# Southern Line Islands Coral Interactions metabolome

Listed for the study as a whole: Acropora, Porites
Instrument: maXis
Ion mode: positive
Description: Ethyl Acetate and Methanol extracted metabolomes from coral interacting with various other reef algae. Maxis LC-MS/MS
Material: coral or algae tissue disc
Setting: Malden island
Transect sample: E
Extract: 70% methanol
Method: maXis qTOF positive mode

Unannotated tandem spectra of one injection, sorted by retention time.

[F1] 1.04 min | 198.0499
193.029; 35
188.982; 36
177.035; 37
175.020; 66
157.004; 91
155.027; 39
140.993; 53
140.967; 25
138.989; 97
138.956; 22
134.973; 32
122.984; 34
120.986; 100
116.999; 38
107.017; 43

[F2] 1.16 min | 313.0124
313.009; 27
296.029; 29
295.013; 32
277.974; 36
276.982; 100
247.993; 39
241.204; 33
232.987; 42
223.194; 32
211.194; 32
210.114; 37
207.018; 30
183.110; 33
146.060; 33
139.146; 27
129.134; 27
112.121; 26
105.100; 34

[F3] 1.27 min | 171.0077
152.990; 100
143.026; 45
134.975; 88
126.996; 34
124.081; 28
123.106; 36
120.977; 36
117.135; 30
116.961; 35
100.959; 36

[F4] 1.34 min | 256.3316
237.006; 48
235.000; 39
220.916; 45
218.991; 48
217.996; 42
216.994; 100
203.959; 42
203.090; 42
194.958; 41
191.131; 55
181.994; 47
175.161; 46
161.151; 43
145.049; 52
137.009; 41
127.969; 53
119.078; 49
87.966; 39

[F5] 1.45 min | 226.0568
179.108; 42
177.030; 38
165.004; 38
162.981; 37
162.953; 43
157.023; 50
139.001; 100
138.952; 39
128.991; 39
123.048; 35
120.986; 38
116.997; 35
116.976; 41
107.958; 54
100.985; 45
99.993; 43
98.985; 42
78.109; 39

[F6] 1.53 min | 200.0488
177.030; 30
175.022; 48
164.971; 33
161.976; 30
159.008; 21
158.008; 20
157.008; 34
156.879; 20
151.972; 35
140.999; 41
140.979; 28
139.982; 51
138.992; 100
134.982; 22
122.986; 43
120.982; 40
116.961; 19
107.033; 40

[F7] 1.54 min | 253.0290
237.004; 40
235.020; 71
230.983; 29
217.000; 100
214.962; 28
213.986; 28
202.996; 30
198.980; 30
176.954; 29
174.043; 34
167.000; 30
153.135; 28
151.153; 34
147.010; 29
121.060; 36
118.997; 27
115.992; 31
72.980; 32

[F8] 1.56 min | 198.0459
195.056; 27
193.034; 31
178.978; 25
176.010; 28
175.022; 37
169.017; 25
159.011; 34
157.009; 88
149.127; 28
142.993; 34
138.987; 100
137.011; 33
135.019; 36
127.999; 38
122.979; 49
120.981; 49
107.019; 29
100.969; 36

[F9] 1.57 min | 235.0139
217.010; 52
216.987; 88
213.163; 32
211.006; 43
198.983; 100
186.974; 33
183.158; 44
179.159; 30
170.059; 29
158.975; 34
154.971; 35
154.943; 37
153.004; 42
151.004; 36
136.955; 34
134.151; 43
113.998; 29
83.061; 29

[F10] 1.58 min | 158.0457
152.989; 41
143.026; 57
134.978; 28
125.002; 100
116.965; 39
106.994; 42
97.981; 54

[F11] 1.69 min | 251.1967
235.014; 100
232.941; 20
216.990; 36
210.995; 29
198.983; 73
194.956; 6
185.011; 22
176.951; 26
161.961; 31
161.938; 20
152.994; 20
147.193; 11
145.047; 23
121.132; 20
117.962; 18
116.980; 33
74.880; 32

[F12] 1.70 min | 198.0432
196.130; 28
167.000; 34
160.026; 26
159.003; 27
157.007; 57
151.004; 26
141.988; 26
140.991; 25
138.986; 100
138.087; 24
135.001; 36
134.983; 26
122.984; 28
120.987; 65
117.962; 25
117.013; 27
116.963; 29
107.949; 31

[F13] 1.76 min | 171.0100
156.003; 39
154.950; 24
153.046; 31
135.026; 29
134.976; 100
123.114; 42
116.962; 76
111.038; 25
105.098; 46

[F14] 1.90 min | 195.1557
193.162; 22
185.095; 22
176.973; 26
175.021; 12
158.968; 31
157.003; 100
141.997; 40
140.993; 29
138.993; 29
137.013; 40
136.964; 22
136.936; 26
134.982; 42
123.988; 45
120.984; 23
107.105; 29
100.987; 35

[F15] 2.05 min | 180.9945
167.945; 22
165.017; 100
157.029; 41
155.025; 21
152.992; 24
146.993; 34
139.036; 35
137.954; 37
134.981; 35
131.002; 36
130.984; 19
117.962; 33
117.101; 30
114.984; 31
113.993; 64
103.999; 37
97.998; 32
81.940; 38

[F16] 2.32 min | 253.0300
237.015; 32
235.014; 46
233.039; 33
231.171; 29
219.002; 27
217.000; 51
216.990; 52
204.002; 33
202.008; 32
200.001; 27
198.983; 100
178.983; 53
171.013; 29
165.020; 29
160.013; 27
157.019; 30
136.960; 26
111.112; 26

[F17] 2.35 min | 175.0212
175.021; 48
162.970; 20
159.010; 100
158.004; 24
157.003; 55
150.996; 22
143.014; 28
142.007; 25
139.989; 51
138.986; 80
134.013; 20
132.100; 25
125.009; 32
122.979; 21
120.977; 38
116.000; 33
110.034; 19
100.983; 25

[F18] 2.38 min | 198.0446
187.143; 36
181.970; 37
177.036; 24
177.015; 26
176.023; 31
175.027; 100
169.942; 26
159.010; 31
157.001; 70
153.016; 21
138.988; 89
134.082; 37
132.066; 26
123.112; 22
120.984; 25
116.999; 29
116.959; 34
107.017; 40

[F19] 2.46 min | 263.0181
245.005; 25
240.953; 23
235.022; 100
226.996; 24
223.947; 24
221.964; 34
217.002; 26
192.996; 30
185.957; 31
165.033; 36
165.015; 32
164.950; 28
157.968; 31
155.978; 29
153.002; 22
143.000; 29
127.068; 34
87.897; 29

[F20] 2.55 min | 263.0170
261.210; 36
254.019; 33
252.983; 40
248.219; 28
248.134; 29
246.007; 36
245.005; 100
241.092; 43
238.952; 35
221.049; 28
207.967; 50
183.045; 27
180.980; 46
176.994; 47
157.146; 37
155.129; 36
152.989; 29
124.954; 29

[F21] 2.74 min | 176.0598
159.015; 21
158.013; 22
157.002; 100
150.999; 18
146.130; 19
142.995; 19
141.003; 19
140.985; 18
138.988; 94
136.983; 19
134.987; 23
125.012; 24
120.985; 34
117.004; 19
101.971; 18
88.979; 18
69.095; 17
68.948; 21

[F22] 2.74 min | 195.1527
175.015; 86
167.085; 27
156.998; 32
138.985; 100
120.986; 35
116.963; 42

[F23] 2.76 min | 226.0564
199.054; 33
179.116; 33
175.038; 34
167.002; 81
165.111; 33
158.016; 37
157.066; 37
157.016; 96
146.947; 36
141.024; 42
139.002; 100
127.002; 72
120.984; 59
115.990; 34
114.990; 36
98.997; 34
87.957; 39
61.019; 38

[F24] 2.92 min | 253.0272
236.063; 24
235.998; 25
235.011; 57
235.004; 28
218.008; 33
216.996; 100
215.959; 33
198.981; 50
195.008; 29
187.979; 25
183.970; 35
179.973; 37
176.060; 32
170.974; 34
158.973; 34
154.985; 29
130.045; 33
128.989; 25

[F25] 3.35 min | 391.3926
389.301; 22
355.102; 22
323.341; 22
299.984; 30
284.990; 25
278.276; 22
269.037; 27
266.939; 23
242.113; 21
232.170; 26
214.024; 33
207.118; 29
203.985; 28
200.109; 26
197.986; 24
149.062; 100
141.057; 21
119.125; 24

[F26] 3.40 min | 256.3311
254.013; 27
253.005; 26
241.009; 37
234.994; 25
217.004; 32
205.006; 31
201.997; 25
198.978; 100
198.960; 25
178.180; 25
176.063; 27
157.016; 26
155.062; 33
144.978; 35
144.951; 25
116.963; 45
101.087; 29
99.012; 32

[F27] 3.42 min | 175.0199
175.022; 37
159.000; 45
157.054; 26
157.003; 95
150.059; 35
138.985; 100
128.089; 33
121.999; 34
116.965; 39
113.996; 42
110.046; 60
82.061; 45

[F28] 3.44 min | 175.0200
160.129; 59
159.010; 64
157.012; 89
151.014; 58
146.166; 53
141.003; 59
139.979; 48
138.988; 94
134.978; 100
130.090; 55
125.005; 52
120.978; 53
119.002; 59
116.967; 48
114.077; 65
107.015; 51
96.965; 53
88.981; 69

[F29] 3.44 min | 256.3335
245.988; 37
236.014; 40
216.987; 57
214.035; 56
202.982; 48
200.982; 44
198.970; 100
184.005; 45
174.979; 81
173.157; 56
171.125; 52
154.998; 33
153.941; 40
146.954; 54
142.983; 33
135.123; 50
129.059; 46
124.970; 55

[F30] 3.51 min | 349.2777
349.281; 100
347.217; 17
295.951; 10
277.984; 16
277.944; 15
276.751; 2
267.977; 15
267.241; 12
265.987; 7
249.138; 9
241.173; 14
211.171; 13
196.939; 15
189.089; 21
184.038; 10
129.104; 22
109.096; 17

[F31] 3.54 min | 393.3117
393.317; 100
352.960; 30
331.307; 27
328.963; 39
327.993; 39
327.153; 30
292.979; 27
265.163; 26
257.141; 27
249.217; 38
240.966; 30
230.986; 33
197.152; 30
176.113; 35
171.169; 45
149.175; 36
149.063; 62
140.181; 30

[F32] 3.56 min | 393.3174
393.318; 100
391.275; 34
347.952; 34
336.212; 33
315.246; 39
309.155; 31
291.938; 30
280.922; 28
278.173; 29
275.210; 45
260.985; 30
224.937; 40
217.019; 35
199.099; 33
152.112; 26
149.067; 62
140.184; 34
131.025; 31

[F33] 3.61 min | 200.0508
183.129; 24
180.143; 21
177.962; 24
177.025; 22
175.018; 49
159.016; 23
158.008; 22
157.005; 57
152.994; 23
140.998; 35
138.988; 71
131.041; 20
124.168; 26
122.982; 16
120.986; 100
116.961; 59
107.023; 20
105.977; 19

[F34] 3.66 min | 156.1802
144.111; 46
144.023; 44
143.109; 63
143.024; 37
142.094; 34
139.027; 10
138.992; 32
136.976; 39
134.013; 42
128.100; 44
116.961; 29
115.083; 31
107.015; 32
106.990; 100
98.024; 32

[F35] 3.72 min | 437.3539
437.351; 100
427.455; 8
406.448; 7
398.465; 8
380.957; 7
364.940; 8
353.177; 7
336.953; 7
335.938; 8
315.179; 6
312.140; 6
306.274; 6
292.962; 6
274.112; 6
271.180; 7
242.203; 7
135.093; 7
130.083; 8

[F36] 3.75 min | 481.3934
481.392; 100
477.960; 14
462.307; 14
438.480; 16
403.935; 14
377.972; 15
359.935; 14
353.937; 16
307.809; 16
274.296; 15
256.997; 14
244.221; 15
239.183; 17
213.142; 14
201.084; 15
189.070; 13
158.128; 14
137.163; 15

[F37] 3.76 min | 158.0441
143.021; 43
134.976; 31
134.013; 100
126.054; 24
125.032; 17
125.008; 40
117.008; 55
115.994; 62
107.983; 8
107.018; 34
106.993; 12
102.094; 12
99.008; 27
97.977; 45
88.977; 66

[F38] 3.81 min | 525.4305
525.429; 100
486.944; 43
481.670; 28
471.022; 43
448.300; 37
425.740; 40
419.932; 32
403.779; 43
400.136; 36
368.959; 36
367.096; 35
331.234; 31
303.206; 28
302.243; 32
281.153; 30
233.227; 33
216.137; 30
115.145; 32

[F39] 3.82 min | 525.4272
525.430; 100
523.395; 18
496.850; 16
484.939; 17
456.024; 16
455.013; 17
422.919; 14
418.962; 14
394.921; 16
352.956; 14
330.916; 21
326.963; 21
295.215; 16
294.894; 15
256.003; 18
216.155; 14
151.109; 18
119.117; 21

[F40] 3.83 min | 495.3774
437.365; 82
437.341; 96
426.961; 74
403.012; 74
388.465; 92
387.963; 94
365.180; 78
318.947; 78
294.962; 70
263.196; 72
259.050; 88
206.119; 78
183.129; 70
179.137; 90
177.113; 94
141.104; 98
122.090; 92
98.018; 100

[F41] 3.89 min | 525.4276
525.434; 100
523.458; 20
512.212; 15
483.441; 15
477.816; 13
435.978; 13
432.908; 12
428.933; 18
418.946; 14
409.253; 13
392.453; 15
388.449; 17
369.939; 17
339.164; 16
326.966; 17
295.218; 13
255.217; 23
184.995; 18

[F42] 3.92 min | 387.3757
385.399; 33
381.151; 29
337.001; 31
320.980; 29
305.317; 29
282.155; 31
261.974; 41
258.186; 27
233.130; 26
206.192; 41
205.186; 100
183.043; 29
180.226; 27
178.174; 27
167.000; 33
160.967; 29
134.975; 32
121.058; 27

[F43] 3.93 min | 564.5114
515.384; 39
501.105; 42
477.216; 49
428.938; 39
385.954; 52
379.447; 43
353.319; 43
307.264; 31
285.189; 37
239.183; 31
219.191; 31
215.193; 39
151.141; 32
148.124; 32
134.144; 70
133.141; 31
133.120; 100
117.120; 42

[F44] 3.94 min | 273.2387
257.256; 27
256.248; 28
253.018; 25
250.923; 24
249.076; 25
229.751; 23
229.187; 25
217.001; 28
214.968; 24
214.196; 29
198.987; 45
195.153; 40
193.812; 22
186.174; 26
185.165; 100
184.159; 47
156.128; 28
50.936; 24

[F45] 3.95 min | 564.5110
499.271; 58
485.890; 84
475.938; 61
444.381; 100
428.962; 79
417.940; 58
397.338; 60
389.918; 61
386.392; 74
344.253; 72
331.343; 81
309.974; 79
306.936; 84
225.065; 70
221.203; 72
150.093; 61
117.133; 70
116.103; 84

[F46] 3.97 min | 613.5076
613.506; 100
556.399; 10
516.890; 9
504.913; 10
492.923; 9
440.938; 9
403.447; 11
389.305; 11
375.962; 9
371.940; 13
356.311; 9
354.915; 10
340.265; 13
301.904; 10
211.206; 10
159.133; 10
133.118; 12
122.087; 9

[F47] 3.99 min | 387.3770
382.984; 9
300.975; 9
291.941; 10
284.930; 9
282.968; 9
226.093; 10
223.200; 11
212.980; 12
206.188; 11
205.184; 100
201.087; 9
188.991; 10
185.979; 12
185.156; 11
183.075; 11
178.170; 20
177.087; 9
110.103; 9

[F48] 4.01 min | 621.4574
621.458; 100
603.443; 14
551.312; 8
551.265; 12
520.734; 12
518.942; 9
483.353; 9
482.365; 10
460.041; 11
455.463; 14
446.178; 8
427.319; 12
407.801; 8
318.240; 18
304.219; 11
303.216; 12
275.217; 9
246.197; 11

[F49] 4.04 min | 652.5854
617.427; 41
566.393; 36
546.928; 38
535.039; 38
512.856; 43
488.157; 49
469.917; 42
414.367; 35
395.178; 51
391.944; 35
356.909; 37
348.948; 45
309.274; 48
275.180; 39
241.123; 57
177.159; 95
175.148; 48
133.118; 100

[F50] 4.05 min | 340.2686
340.269; 94
337.761; 71
322.983; 77
316.991; 85
296.006; 90
290.168; 83
287.000; 83
280.976; 81
247.154; 77
240.913; 100
233.957; 73
229.932; 94
221.988; 71
211.171; 75
142.090; 92
133.122; 83
125.095; 92
122.092; 75

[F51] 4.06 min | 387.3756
356.187; 7
325.097; 6
324.904; 5
293.978; 7
250.973; 5
233.960; 7
217.163; 5
206.190; 20
205.184; 100
196.247; 8
196.210; 5
185.133; 7
179.173; 6
178.167; 33
164.958; 6
149.057; 8
128.107; 6
96.973; 6

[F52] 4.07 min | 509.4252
509.425; 100
507.430; 25
507.363; 33
430.964; 20
428.950; 20
420.304; 25
412.954; 22
406.448; 27
404.123; 23
391.330; 26
390.952; 23
353.948; 31
348.409; 21
339.278; 20
318.982; 21
257.058; 18
241.130; 26
124.110; 23

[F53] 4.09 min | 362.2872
362.287; 100
337.304; 30
331.673; 36
328.361; 44
305.202; 29
300.957; 37
299.988; 31
298.992; 39
251.197; 42
205.185; 29
183.200; 52
179.188; 30
178.201; 42
172.030; 29
156.180; 33
148.151; 32
135.045; 36
122.092; 31

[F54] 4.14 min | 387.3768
383.896; 1
368.982; 1
296.931; 1
256.902; 1
249.182; 1
207.152; 2
206.188; 17
205.219; 3
205.185; 100
204.949; 1
196.181; 2
191.836; 1
179.169; 4
178.167; 33
172.137; 1
166.892; 1
158.950; 2
99.125; 1

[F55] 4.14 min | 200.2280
188.991; 24
178.030; 17
177.864; 11
175.031; 13
168.955; 21
162.958; 18
159.013; 33
157.003; 21
155.022; 7
141.010; 18
140.993; 30
138.989; 40
134.006; 19
121.082; 20
120.983; 100
117.006; 24
104.982; 18
96.963; 8

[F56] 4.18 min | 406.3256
406.326; 100
401.136; 11
397.346; 8
389.741; 11
382.190; 8
365.290; 8
359.059; 8
357.928; 7
355.057; 7
354.285; 9
347.380; 8
340.948; 8
323.234; 8
292.925; 9
248.181; 9
188.150; 7
166.129; 8
144.111; 18

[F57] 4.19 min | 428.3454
428.345; 100
401.734; 24
373.015; 21
366.364; 19
352.153; 18
343.061; 18
339.718; 19
335.986; 19
330.919; 18
319.028; 23
314.992; 18
305.046; 21
292.979; 20
291.968; 20
285.021; 21
256.248; 20
104.137; 24
102.094; 22

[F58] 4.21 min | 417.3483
375.453; 49
356.683; 47
348.977; 45
321.126; 51
317.980; 55
314.720; 51
305.234; 49
288.939; 62
282.038; 47
271.931; 49
264.166; 47
254.197; 56
244.006; 51
233.145; 47
221.192; 52
180.114; 54
166.131; 100
133.120; 55

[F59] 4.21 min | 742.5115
699.566; 24
683.465; 22
624.453; 57
623.461; 25
622.444; 27
621.450; 38
621.399; 22
603.461; 25
568.484; 36
563.157; 27
500.377; 100
499.436; 32
473.965; 29
461.323; 24
245.191; 28
243.140; 20
178.129; 25
107.999; 36

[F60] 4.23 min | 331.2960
331.298; 100
329.281; 21
313.778; 9
297.010; 11
296.972; 12
294.996; 12
283.249; 12
214.983; 9
209.013; 9
194.908; 11
189.108; 10
185.063; 11
169.966; 13
166.974; 13
158.943; 9
155.097; 13
135.040; 10
133.118; 9

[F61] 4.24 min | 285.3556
247.007; 23
241.241; 30
240.236; 48
227.181; 22
226.221; 41
225.217; 25
217.157; 22
213.221; 22
212.201; 77
199.188; 43
198.180; 56
197.180; 27
190.993; 22
185.169; 100
184.160; 55
173.975; 22
164.964; 21
154.965; 22

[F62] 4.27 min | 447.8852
446.320; 69
433.149; 82
412.999; 69
406.953; 71
406.311; 85
377.770; 100
374.659; 69
374.119; 90
370.904; 71
355.950; 76
346.350; 76
334.940; 77
331.894; 79
325.995; 74
235.036; 66
140.179; 76
133.120; 69
102.096; 97

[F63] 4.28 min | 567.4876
567.484; 100
565.465; 20
559.479; 27
514.417; 29
487.937; 32
474.437; 39
452.926; 33
448.473; 28
439.522; 25
430.931; 22
413.339; 33
407.898; 24
325.234; 21
317.296; 31
300.919; 20
260.160; 20
233.136; 27
107.993; 24

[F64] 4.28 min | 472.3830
472.382; 100
469.878; 16
420.438; 14
419.345; 12
413.990; 12
401.993; 13
387.951; 13
384.950; 13
381.777; 15
368.302; 14
342.250; 17
335.705; 13
273.157; 14
218.202; 13
171.156; 13
166.133; 25
144.112; 15
133.120; 22

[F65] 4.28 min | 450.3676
450.365; 100
419.961; 19
415.267; 19
412.412; 26
391.720; 22
388.943; 22
374.119; 20
356.984; 19
339.322; 29
332.072; 23
296.088; 21
289.199; 18
271.272; 24
241.238; 19
219.138; 23
201.104; 23
144.116; 31
133.116; 31

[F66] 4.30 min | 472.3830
472.379; 100
470.368; 16
441.126; 10
433.016; 11
426.472; 11
401.938; 13
393.400; 10
372.996; 12
367.962; 11
340.929; 13
316.970; 12
303.234; 12
299.044; 10
249.148; 10
193.112; 13
177.161; 16
168.973; 12
133.120; 13

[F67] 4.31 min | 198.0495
175.035; 30
161.958; 29
159.011; 53
158.011; 20
157.004; 100
150.994; 30
141.187; 31
139.922; 13
138.992; 16
134.980; 13
122.975; 30
120.979; 31
107.023; 36
101.975; 30

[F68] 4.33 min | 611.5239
611.525; 100
609.455; 26
554.865; 30
502.514; 24
499.334; 23
482.933; 27
481.941; 42
475.148; 38
471.022; 58
417.135; 38
413.375; 39
412.954; 46
374.932; 22
360.947; 36
288.983; 26
281.186; 39
277.155; 45
274.923; 39

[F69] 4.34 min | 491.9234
490.418; 66
490.363; 80
489.430; 100
482.378; 66
453.927; 68
422.240; 72
395.927; 65
386.874; 62
382.750; 62
380.184; 77
377.952; 68
351.003; 65
348.030; 71
339.303; 80
326.995; 72
235.042; 75
188.151; 66
144.111; 80

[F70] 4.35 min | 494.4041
494.405; 100
491.894; 26
491.412; 27
458.736; 27
426.961; 29
424.501; 28
423.394; 35
412.412; 36
408.497; 30
390.464; 34
379.940; 33
358.045; 26
310.230; 28
221.197; 31
200.201; 32
188.160; 29
177.159; 27
133.123; 32

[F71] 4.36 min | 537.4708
537.469; 100
513.366; 29
509.877; 41
481.526; 37
468.973; 29
458.084; 38
444.914; 31
427.023; 29
425.346; 32
405.313; 34
361.935; 50
360.157; 33
358.953; 33
357.989; 44
350.966; 38
305.074; 43
302.101; 40
239.020; 44

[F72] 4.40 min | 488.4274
488.427; 100
430.002; 22
428.957; 16
405.473; 21
402.445; 18
401.990; 17
362.951; 18
355.350; 17
350.973; 21
314.935; 19
308.008; 17
303.227; 15
301.020; 17
267.170; 19
252.075; 15
146.892; 16
136.111; 15
121.097; 18

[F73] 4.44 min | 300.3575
263.807; 27
249.007; 20
235.227; 21
219.091; 21
214.933; 25
211.947; 22
209.204; 19
208.231; 19
206.949; 21
205.187; 22
188.206; 24
180.983; 23
171.169; 26
141.187; 21
140.178; 100
125.119; 22
124.075; 24
55.085; 18

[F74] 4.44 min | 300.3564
264.301; 18
263.801; 22
260.989; 10
259.005; 14
249.971; 11
244.784; 11
214.974; 10
214.088; 13
209.204; 17
208.229; 11
204.218; 13
191.153; 11
185.187; 12
183.946; 13
171.174; 19
141.182; 19
140.181; 100
123.153; 12
